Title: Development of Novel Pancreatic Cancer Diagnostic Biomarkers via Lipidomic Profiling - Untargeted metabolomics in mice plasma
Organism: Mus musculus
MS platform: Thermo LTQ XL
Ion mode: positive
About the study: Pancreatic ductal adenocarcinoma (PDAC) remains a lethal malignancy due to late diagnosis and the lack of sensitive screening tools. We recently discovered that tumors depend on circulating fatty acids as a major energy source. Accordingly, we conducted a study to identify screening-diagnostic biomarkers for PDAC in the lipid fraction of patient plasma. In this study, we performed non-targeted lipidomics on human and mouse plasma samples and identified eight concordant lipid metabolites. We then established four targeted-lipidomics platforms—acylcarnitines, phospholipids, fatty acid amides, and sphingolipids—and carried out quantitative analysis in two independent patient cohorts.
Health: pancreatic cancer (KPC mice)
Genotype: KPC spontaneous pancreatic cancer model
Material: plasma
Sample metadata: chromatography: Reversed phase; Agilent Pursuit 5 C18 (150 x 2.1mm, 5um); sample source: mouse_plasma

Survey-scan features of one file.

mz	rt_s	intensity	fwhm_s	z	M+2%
365.301	756	9.1e5	224	-	-
606.652	756	4.8e5	5	-	-
171.098	757	5.9e5	43	-	-
393.295	758	7.0e5	87	-	-
461.354	762	5.4e5	6	-	-
606.651	762	6.0e5	8	-	-
115.014	769	5.6e5	60	-	-
282.174	774	4.9e5	6	-	-
115.014	792	5.8e5	5	-	-
226.950	794	6.4e5	19	-	-
370.353	799	1.9e6	44	-	-
365.301	799	6.6e5	4	-	-
695.570	802	5.0e6	46	1	-
533.523	804	1.0e7	17	1	-
369.349	804	6.9e6	44	-	-
115.014	804	6.4e5	9	-	-
281.171	858	4.0e6	480	-	-
414.267	865	4.9e5	3	-	-
83.046	866	6.9e5	4	-	-
158.963	872	6.5e5	44	-	-
83.046	876	7.8e5	15	-	-
413.264	876	2.1e6	466	-	-
301.139	877	8.3e6	481	1	-
282.174	877	5.7e5	59	-	-
414.267	878	5.4e5	27	-	-
171.098	880	4.7e5	13	-	-
83.046	889	6.3e5	4	-	-
309.202	891	1.0e6	480	-	-
393.295	891	7.2e5	105	-	-
171.098	894	4.7e5	4	-	-
365.301	898	1.1e6	130	-	-
171.098	898	5.1e5	4	-	-
115.014	908	8.0e5	222	-	-
673.577	922	7.4e5	3	-	-
673.577	932	7.2e5	19	-	-
369.349	934	6.9e6	42	1	-
671.570	934	6.7e6	42	1	-
561.555	958	1.5e6	24	-	-
83.046	973	5.8e5	3	-	-
282.174	978	5.2e5	2	-	-
414.267	994	4.6e5	6	-	-
158.963	1001	5.5e5	19	-	-
83.046	1007	6.8e5	4	-	-
143.045	1007	1.2e6	404	-	-
393.295	1018	7.0e5	79	-	-
414.267	1023	5.2e5	15	-	-
282.174	1025	5.5e5	49	-	-
171.098	1026	6.0e5	55	-	-
185.092	1028	1.5e6	394	-	-
195.035	1037	8.0e5	19	-	-
466.532	1040	7.9e5	13	-	-
171.098	1044	3.9e5	9	-	-
179.063	1047	3.5e5	4	-	-
362.924	1051	5.6e5	11	-	-
158.963	1052	2.3e6	14	-	-
90.976	1052	1.3e6	12	-	-
226.950	1053	3.5e6	13	-	-
294.937	1053	7.1e5	12	-	-
83.046	1054	1.2e6	16	-	-
118.122	1055	5.1e5	13	-	-
134.117	1055	5.5e5	13	-	-
288.921	1058	4.5e5	4	-	-
220.933	1059	6.2e5	6	-	-
152.946	1060	6.8e5	11	-	-
279.158	1062	4.6e5	5	-	-
116.985	1063	4.6e5	5	-	-
177.043	1064	8.6e5	9	-	-
145.016	1064	7.5e6	10	-	-
205.074	1064	6.3e6	10	1	-
189.096	1064	3.9e6	6	1	-
161.065	1064	1.0e6	7	-	-
129.039	1064	9.5e5	6	-	-
191.022	1064	7.6e5	9	-	-
274.974	1064	5.9e5	4	-	-
163.027	1064	5.9e5	8	-	-
185.092	1071	4.3e5	36	-	-
143.045	1071	4.0e5	18	-	-
369.350	1082	2.5e5	9	-	-
288.289	1082	2.2e5	3	-	-
149.022	1091	4.1e5	25	-	-
149.022	1098	4.0e5	9	-	-
149.036	1108	4.6e5	2	-	-
149.022	1112	4.7e5	8	-	-
115.244	1115	3.8e5	2	-	-
115.241	1124	2.8e5	6	-	-
191.022	1124	2.7e5	9	-	-
149.035	1134	5.1e5	7	-	-
115.257	1142	3.0e5	4	-	-
195.035	1159	3.5e5	100	-	-
149.034	1161	5.8e5	26	-	-
115.245	1174	3.1e5	5	-	-
171.098	1175	3.1e5	87	-	-
195.035	1188	2.5e5	10	-	-
